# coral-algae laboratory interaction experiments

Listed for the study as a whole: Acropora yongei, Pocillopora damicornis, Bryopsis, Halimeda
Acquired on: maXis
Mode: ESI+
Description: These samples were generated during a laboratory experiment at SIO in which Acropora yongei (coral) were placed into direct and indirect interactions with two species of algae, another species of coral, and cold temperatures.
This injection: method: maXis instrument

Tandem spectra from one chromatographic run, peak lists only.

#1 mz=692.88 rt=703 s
mz|I
55.71|328
82.35|284
90.99|379
129.99|299
158.96|321
198.97|255
216.93|583
218.92|321
225.11|299
226.95|999
265.96|489
338.34|248
341.18|394
352.89|292
362.94|350
362.97|270
366.89|328
420.89|284
421.86|343
430.93|241
432.37|255
434.90|270
458.76|262
463.20|241
466.86|284
481.81|277
493.57|255
580.83|277
603.48|248
609.33|292
613.88|248
653.36|306
653.46|314
654.32|306
655.33|277
691.13|277

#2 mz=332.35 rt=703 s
mz|I
91.06|299
91.07|299
107.73|51
121.96|333
128.96|427
129.99|376
240.26|999
241.78|94
266.14|162
276.16|239
279.22|512
312.34|222
332.32|487

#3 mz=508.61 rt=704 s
mz|I
110.41|158
129.98|216
158.96|178
167.01|145
172.12|158
197.09|187
204.09|174
226.96|195
242.28|216
242.34|182
255.30|162
266.06|191
270.28|162
270.32|182
283.12|145
299.89|170
301.22|162
330.90|153
334.87|240
342.93|166
371.22|145
373.19|232
383.90|158
424.44|153
439.13|166
458.06|178
490.82|158
505.32|216
505.81|162
506.51|195
506.57|294
508.23|228
508.33|224
508.41|149
508.58|999
508.84|224

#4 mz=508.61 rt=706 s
mz|I
126.50|157
129.98|126
140.96|129
141.56|112
150.98|129
172.12|126
190.97|122
230.95|143
242.29|143
256.30|129
266.85|126
270.32|185
298.92|157
301.20|108
302.23|154
308.92|147
322.87|115
323.81|143
369.55|157
370.84|108
371.18|353
373.18|115
379.20|140
389.16|143
412.84|108
442.16|108
469.31|115
472.78|126
474.32|105
490.52|140
505.36|133
506.31|154
506.37|126
506.57|636
508.33|143
508.59|999

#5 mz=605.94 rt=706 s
mz|I
107.97|217
114.93|289
129.99|331
130.32|265
158.97|241
158.98|283
160.58|241
160.98|253
226.95|819
228.96|247
242.93|241
249.15|217
252.15|313
265.96|999
284.28|211
299.18|235
306.26|247
333.95|283
365.04|241
380.21|217
399.18|259
401.94|337
407.16|391
457.15|217
458.86|235
471.19|307
492.86|223
502.89|211
535.39|253
538.40|265
552.57|217
553.57|283
570.88|295
603.37|313
604.43|373
606.33|283

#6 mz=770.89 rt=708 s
mz|I
49.16|96
94.04|60
94.23|77
158.96|129
158.98|75
184.08|55
216.94|58
226.95|999
230.99|107
234.83|58
242.92|107
253.17|63
263.09|64
282.59|57
282.98|61
294.94|68
307.22|61
316.13|72
362.93|613
363.92|74
424.90|71
430.91|515
430.95|93
430.98|63
431.91|68
432.90|61
432.94|85
498.89|57
498.94|77
517.90|69
548.82|60
557.82|57
566.86|64
622.74|77
675.53|57
767.58|63

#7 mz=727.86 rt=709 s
mz|I
158.96|237
190.31|147
226.95|554
236.15|208
242.92|208
319.10|213
390.92|223
443.31|194
458.91|166
509.15|147
512.86|161
522.16|194
526.85|213
591.07|156
591.36|185
594.83|180
601.80|166
614.27|185
615.53|227
615.86|180
625.83|251
631.77|270
638.71|194
643.44|189
661.61|156
685.42|999
686.43|535
686.45|521
687.42|237
687.46|232
690.36|199
724.67|151
725.53|204
727.48|223
727.59|161
727.76|161

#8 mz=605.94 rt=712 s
mz|I
130.00|296
158.97|191
198.99|240
202.16|210
226.95|691
262.88|197
264.74|197
265.96|999
266.00|542
268.97|240
276.93|253
317.03|204
332.01|284
333.97|228
362.95|240
363.96|240
390.67|240
401.92|204
405.99|204
406.95|228
434.91|302
438.18|197
450.27|197
469.92|284
482.52|284
537.25|271
552.58|216
570.86|240
574.87|204
576.39|284
602.37|247
603.42|265
603.52|210
603.55|395
604.39|278
605.63|259

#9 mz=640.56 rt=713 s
mz|I
158.96|145
196.77|243
226.96|710
229.11|173
229.20|187
232.91|201
265.96|177
266.00|210
268.02|196
268.98|154
333.93|154
372.97|154
385.27|462
386.27|182
388.27|187
389.27|196
390.86|187
430.90|154
431.55|168
433.94|154
436.86|173
473.24|201
488.85|145
506.25|154
524.81|163
548.82|163
594.83|159
637.51|159
637.62|159
638.34|215
638.51|163
638.70|303
640.40|173
640.52|999
640.61|458
640.65|219

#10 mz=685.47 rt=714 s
mz|I
96.50|98
140.15|143
158.97|202
209.08|93
216.92|107
221.07|112
226.95|210
230.92|90
251.13|87
268.97|157
278.88|104
313.09|98
341.00|93
342.01|118
355.07|90
362.92|95
387.85|109
428.10|87
429.08|146
430.91|129
431.10|104
464.37|112
529.86|121
549.30|107
573.50|101
607.79|93
619.54|109
621.96|107
682.43|138
682.63|135
683.43|115
683.57|132
683.61|121
683.72|98
685.44|999
685.52|177

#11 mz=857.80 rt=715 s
mz|I
158.96|253
226.95|999
243.95|253
250.95|246
265.98|300
270.98|253
294.94|300
311.97|426
313.98|266
362.90|233
379.92|220
393.22|220
430.93|519
430.99|273
441.34|226
446.89|486
446.98|240
447.91|260
469.93|306
494.97|220
566.91|273
575.36|300
608.79|226
618.80|220
632.62|273
685.43|246
691.45|253
724.75|266
854.54|253
854.58|226
855.47|306
855.64|226
855.71|260
857.76|519
857.86|246
857.94|226

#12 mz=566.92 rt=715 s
mz|I
73.63|43
90.97|50
94.11|43
98.92|62
111.97|45
122.77|52
129.98|46
158.96|193
183.19|49
186.76|49
226.95|999
227.95|88
254.15|46
282.32|187
283.32|50
284.30|57
285.31|51
285.34|48
286.29|53
296.33|54
298.92|71
308.91|45
320.23|53
323.87|46
362.94|78
366.42|42
384.99|47
412.83|47
439.02|57
493.54|72
506.54|42
510.57|92
511.56|45
520.58|64
522.61|46
563.35|47

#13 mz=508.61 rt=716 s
mz|I
49.81|33
123.04|43
132.99|31
133.08|39
158.97|42
199.00|38
222.91|39
242.29|39
256.89|32
270.32|78
270.98|44
272.35|44
283.29|32
296.16|31
299.88|31
301.20|36
302.84|37
304.98|32
312.89|38
331.77|31
335.21|31
337.10|37
339.21|34
369.37|32
371.16|68
372.17|46
376.31|34
384.50|44
389.92|35
401.15|36
412.89|31
430.85|32
493.52|37
505.43|37
506.58|91
508.58|999

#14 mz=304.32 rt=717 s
mz|I
65.30|226
91.05|306
92.06|206
118.00|120
122.10|246
140.39|140
156.00|60
212.24|999
213.23|226
215.12|100
264.12|333
292.08|173
302.18|306
304.30|506

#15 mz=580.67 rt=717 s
mz|I
158.96|360
213.95|150
226.95|537
241.28|177
242.93|150
253.21|156
254.29|999
255.29|258
263.13|173
282.32|873
283.33|472
284.31|163
308.90|214
330.88|170
349.89|166
351.19|180
373.25|150
380.88|156
382.84|150
402.85|156
422.48|228
436.52|173
464.25|197
464.56|160
470.83|173
492.55|479
492.62|187
493.56|408
510.54|197
510.57|153
521.82|166
524.58|156
545.34|184
578.63|357
579.17|160
580.63|184

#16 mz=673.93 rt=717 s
mz|I
108.06|272
115.97|254
147.04|230
158.97|272
198.95|260
200.95|206
221.75|230
226.95|999
243.95|230
247.16|230
265.96|623
270.98|236
292.96|206
294.92|297
323.16|285
329.28|291
336.33|236
362.92|242
386.00|206
400.18|224
402.96|254
403.32|218
409.17|212
427.87|200
434.89|218
445.37|448
464.37|224
473.40|224
526.41|200
538.83|224
558.79|248
629.06|206
630.20|206
671.41|230
671.60|248
673.58|291

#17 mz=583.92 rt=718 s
mz|I
106.94|263
124.90|292
129.98|292
135.01|356
158.96|339
197.98|275
226.96|450
227.00|251
240.92|421
241.00|251
243.46|275
243.94|298
254.29|724
254.32|245
255.11|234
255.28|467
255.30|654
256.29|298
275.15|234
276.94|240
282.32|999
283.32|444
296.33|403
311.12|280
331.87|286
334.85|275
382.92|245
398.80|251
400.90|275
492.54|508
493.56|339
494.56|263
511.57|321
580.66|456
581.52|526
583.91|280

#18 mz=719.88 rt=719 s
mz|I
128.81|224
129.99|263
158.96|295
226.95|999
227.96|224
243.94|243
244.93|269
270.97|250
294.95|282
330.89|237
362.91|282
362.94|269
376.89|256
398.86|340
398.90|256
401.94|224
404.30|218
420.85|282
424.13|295
429.30|307
448.84|237
466.87|269
490.83|333
494.56|269
502.96|282
511.34|224
512.32|301
515.33|243
516.81|256
534.88|224
545.79|243
550.86|340
574.55|224
657.35|230
692.90|224
716.87|327

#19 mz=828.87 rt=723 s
mz|I
106.95|294
108.39|240
158.97|349
182.09|356
194.00|267
226.95|999
227.95|233
228.00|294
242.93|335
265.96|301
292.20|267
294.95|240
301.13|424
311.98|322
338.97|294
352.91|253
353.10|349
356.14|280
356.24|294
362.94|445
401.93|349
419.85|274
420.88|643
430.91|370
441.31|376
445.40|253
572.53|212
578.89|280
602.28|349
626.41|233
646.96|349
650.25|274
702.74|233
753.65|240
788.71|301
825.87|267

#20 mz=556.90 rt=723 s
mz|I
58.81|248
129.98|284
158.96|999
160.09|255
168.86|197
177.82|233
187.05|277
215.66|292
216.93|262
226.96|591
240.93|430
278.90|211
298.90|350
301.20|241
308.91|554
312.88|292
313.17|299
341.88|365
342.26|204
357.15|321
376.92|241
380.86|226
385.16|262
457.38|241
465.71|248
466.87|270
468.39|233
490.34|350
525.25|255
531.83|241
553.47|233
554.38|306
554.49|299
554.52|241
554.86|430
556.54|211

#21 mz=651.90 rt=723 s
mz|I
108.58|384
122.09|307
140.96|324
158.96|854
175.04|410
206.66|367
214.96|307
217.78|521
226.95|999
242.00|512
242.93|290
242.96|418
243.95|333
244.94|324
263.23|299
273.64|324
276.94|333
284.28|333
309.98|341
310.92|538
312.98|341
332.90|324
372.87|341
382.30|299
385.19|316
399.86|290
420.37|393
420.87|299
437.22|435
450.21|316
511.39|316
531.44|350
543.49|290
623.83|367
645.44|307
649.43|410

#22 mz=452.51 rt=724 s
mz|I
135.02|93
139.13|114
144.00|105
180.98|84
183.94|144
190.98|90
191.17|33
200.21|150
202.93|126
228.23|99
247.46|66
256.27|105
257.25|105
273.13|150
273.46|120
283.10|114
283.19|93
283.33|108
299.44|30
343.72|18
363.24|102
385.19|135
413.28|138
414.27|36
416.40|99
434.54|60
452.32|81
452.48|999

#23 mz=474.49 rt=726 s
mz|I
67.83|494
116.05|527
118.05|549
133.00|461
134.99|439
135.01|692
137.01|648
145.97|670
158.97|406
159.97|483
167.48|637
172.12|999
174.13|637
178.85|516
200.76|450
202.98|549
223.22|516
234.04|439
239.09|582
270.97|472
303.07|351
303.23|516
318.12|406
321.80|494
339.15|593
341.27|428
365.12|384
371.29|362
380.86|472
387.22|494
390.84|384
472.31|428
472.36|384
472.43|538
474.29|395
474.47|856

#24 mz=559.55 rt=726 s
mz|I
129.99|124
135.01|127
158.97|124
216.92|94
218.92|254
226.96|108
240.93|113
242.92|116
248.20|102
298.96|108
308.90|108
312.89|224
313.87|130
330.88|130
331.89|177
332.90|113
348.90|102
351.12|113
352.89|113
355.25|116
357.19|116
366.89|102
373.86|99
376.89|160
418.81|105
439.26|119
483.99|116
486.90|105
501.78|124
516.54|99
526.01|97
557.45|130
557.49|99
557.59|102
559.43|163
559.51|999

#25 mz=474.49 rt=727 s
mz|I
46.87|112
55.44|153
116.05|171
117.05|130
132.99|253
135.01|362
148.70|257
149.07|138
158.98|171
172.13|205
173.12|268
174.12|175
197.27|108
199.09|168
200.07|164
226.96|190
229.75|145
270.02|347
286.04|130
300.88|164
330.89|138
345.19|235
361.27|108
376.39|112
407.22|108
417.31|235
441.27|171
471.37|108
472.49|108
474.29|130
474.33|145
474.35|134
474.37|119
474.41|130
474.47|999
474.52|127

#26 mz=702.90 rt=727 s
mz|I
89.22|48
91.50|53
99.50|46
113.54|60
154.81|49
158.97|133
177.12|65
178.68|64
226.81|54
226.91|52
226.95|999
227.95|104
248.82|46
257.93|54
294.94|289
298.02|54
302.22|48
305.21|51
308.40|51
311.08|59
329.22|57
362.93|294
430.92|79
431.89|46
452.47|46
453.86|54
460.44|46
463.33|51
487.41|53
489.81|49
490.14|48
572.97|46
600.49|72
698.95|62
700.63|48
702.54|81

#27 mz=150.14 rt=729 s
mz|I
81.90|143
81.92|238
103.05|135
104.90|357
106.06|278
119.06|404
120.08|721
122.09|341
123.06|285
132.07|380
132.17|103
132.72|95
133.08|333
134.10|999
135.10|650
136.11|365

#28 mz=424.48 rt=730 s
mz|I
53.29|292
58.97|201
96.73|266
109.10|311
126.02|240
140.96|227
158.96|272
172.16|285
182.20|285
194.19|234
200.20|564
200.23|298
208.21|240
211.01|227
222.90|279
224.05|234
224.91|234
225.11|318
226.95|208
228.23|714
229.23|260
229.26|214
240.91|331
244.89|318
245.90|227
251.12|214
256.26|279
275.13|272
288.16|298
322.88|227
350.32|234
355.22|208
357.14|318
367.18|221
424.25|246
424.45|999

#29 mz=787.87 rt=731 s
mz|I
122.10|453
135.00|361
154.05|319
158.97|369
168.97|327
200.95|344
213.12|428
226.95|999
226.99|739
242.93|361
243.95|344
268.97|319
282.14|411
335.14|344
337.15|420
362.92|437
378.89|554
390.66|403
398.86|369
446.89|420
447.89|630
453.15|462
466.85|537
475.46|411
498.95|344
534.86|479
547.78|529
556.82|462
559.83|344
602.84|395
621.30|386
677.76|336
741.48|336
784.60|336
784.69|395
787.67|369

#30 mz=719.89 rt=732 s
mz|I
87.32|392
150.98|352
158.97|416
175.05|328
226.95|999
227.94|368
228.97|424
230.25|392
242.92|312
243.94|424
254.30|376
308.90|296
315.01|384
321.11|360
330.88|312
362.92|368
379.94|304
397.21|288
398.88|304
399.86|376
420.84|344
448.84|312
449.87|312
464.90|336
466.87|424
500.71|360
515.92|344
521.65|368
534.89|296
539.90|440
570.28|320
596.72|312
606.82|384
684.74|296
706.77|296
717.46|312

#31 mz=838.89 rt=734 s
mz|I
69.56|92
135.68|127
158.97|285
158.99|105
176.03|102
178.16|102
184.07|147
226.95|544
227.96|117
228.95|122
265.95|102
265.99|167
291.00|115
294.93|350
296.76|92
320.96|105
322.20|102
362.92|472
384.52|100
429.97|137
430.91|999
431.90|162
432.89|107
434.50|97
436.23|95
446.39|105
498.90|252
498.95|115
498.96|155
550.23|100
594.22|112
645.54|105
724.81|100
834.96|100
835.87|125
836.85|177

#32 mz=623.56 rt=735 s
mz|I
150.99|357
158.95|262
159.97|321
178.92|328
179.36|321
195.11|284
216.92|715
218.92|277
226.95|277
227.96|270
230.91|233
239.21|321
243.95|255
259.91|299
270.98|328
281.93|284
332.89|321
352.91|416
366.92|241
411.22|372
447.19|248
458.85|255
474.89|241
492.56|262
502.89|233
559.54|343
570.78|343
587.63|262
620.41|241
620.50|824
620.63|255
621.34|241
621.41|379
621.55|379
623.29|314
623.51|999

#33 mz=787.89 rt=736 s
mz|I
121.80|235
122.09|235
126.24|224
129.99|230
158.97|486
225.12|240
226.95|999
249.11|262
266.31|272
311.02|320
311.93|230
329.25|235
344.13|203
351.04|230
362.25|230
362.92|385
377.77|240
378.88|251
378.90|224
381.93|235
398.95|214
430.93|331
447.31|203
447.89|246
451.16|262
465.21|203
534.85|283
607.42|208
628.74|208
636.79|208
674.43|224
692.80|219
746.70|251
784.51|235
785.70|315
787.56|251

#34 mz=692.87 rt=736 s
mz|I
158.96|272
169.04|236
172.52|363
200.96|230
216.92|999
219.60|254
225.06|266
226.96|745
242.93|260
243.96|315
270.97|224
315.28|218
318.13|224
336.96|285
353.07|218
353.91|224
354.89|230
366.94|224
395.16|285
430.92|466
434.87|303
452.49|230
482.52|297
491.73|230
529.85|272
579.06|266
601.80|230
606.48|242
624.81|230
655.52|291
656.96|285
689.54|327
690.54|260
691.36|218
692.56|218
692.95|248

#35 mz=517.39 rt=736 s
mz|I
122.98|401
134.24|292
139.67|423
148.67|365
157.11|270
158.96|999
162.95|262
163.09|379
174.94|321
174.95|408
175.96|277
234.11|262
242.93|335
243.95|262
244.98|372
247.40|270
249.14|387
259.08|284
270.37|321
271.32|255
349.31|262
363.18|284
381.28|277
383.11|270
415.18|314
419.85|284
440.67|284
448.04|321
449.26|284
485.33|335
488.85|321
515.36|569
517.24|314
517.27|262
517.35|809
517.59|335

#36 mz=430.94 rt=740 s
mz|I
80.84|118
90.98|272
97.08|135
97.74|107
98.12|115
99.04|187
109.05|173
122.52|123
139.57|112
156.13|96
158.97|999
159.97|118
160.98|156
161.01|91
162.96|85
165.08|88
178.91|104
211.09|112
226.95|137
227.95|104
228.08|96
249.07|85
293.14|129
297.06|91
300.91|112
309.29|91
311.30|123
315.21|115
348.04|140
375.00|102
410.25|112
428.23|91
428.43|96
429.31|151
431.20|126
431.26|140

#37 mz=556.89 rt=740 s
mz|I
86.35|319
151.42|303
158.96|843
162.95|434
197.98|328
210.18|369
216.93|999
218.92|434
224.27|279
226.95|598
239.12|442
265.97|344
275.98|279
287.25|262
289.13|336
308.91|811
309.91|246
312.87|246
325.85|311
354.31|344
357.09|319
362.94|426
366.89|401
431.35|303
434.91|279
450.91|369
461.22|237
461.25|262
471.41|401
487.40|279
502.90|319
519.64|270
554.34|410
554.44|295
554.91|344
556.81|319

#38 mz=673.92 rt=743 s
mz|I
66.55|241
70.96|258
90.98|225
97.63|187
125.75|192
139.01|230
158.97|593
177.96|247
182.81|258
195.11|302
215.43|274
226.95|999
227.96|214
253.67|247
265.96|340
265.96|664
268.95|225
270.99|252
299.96|225
301.21|220
333.95|247
335.20|247
336.94|291
373.93|236
401.94|252
427.23|192
430.90|203
447.93|225
471.07|230
471.45|192
476.36|236
535.40|302
609.50|198
671.39|241
671.64|209
673.61|198

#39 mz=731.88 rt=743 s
mz|I
158.97|412
181.08|254
216.93|230
226.95|999
227.95|224
250.62|200
265.97|436
268.97|224
325.86|236
326.06|212
330.23|230
334.13|242
334.29|212
362.93|363
388.95|218
391.90|254
430.90|369
458.12|218
461.11|242
462.78|230
463.24|224
477.35|248
480.85|200
484.19|224
488.91|236
529.88|279
536.55|212
556.83|242
642.49|224
660.87|272
663.50|206
687.44|212
717.79|272
727.99|272
728.46|248
728.62|200

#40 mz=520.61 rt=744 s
mz|I
129.99|153
131.64|132
183.38|150
193.09|98
237.62|104
239.49|123
260.02|110
265.98|123
266.68|113
268.30|135
270.32|156
281.00|123
282.31|101
298.34|107
305.82|123
320.89|123
327.47|116
334.18|135
349.19|101
349.25|107
362.85|113
371.15|107
385.18|110
398.54|129
462.17|126
480.84|150
501.39|129
514.46|110
517.35|153
517.36|120
517.38|172
517.50|178
518.34|172
518.86|101
520.29|126
520.58|999
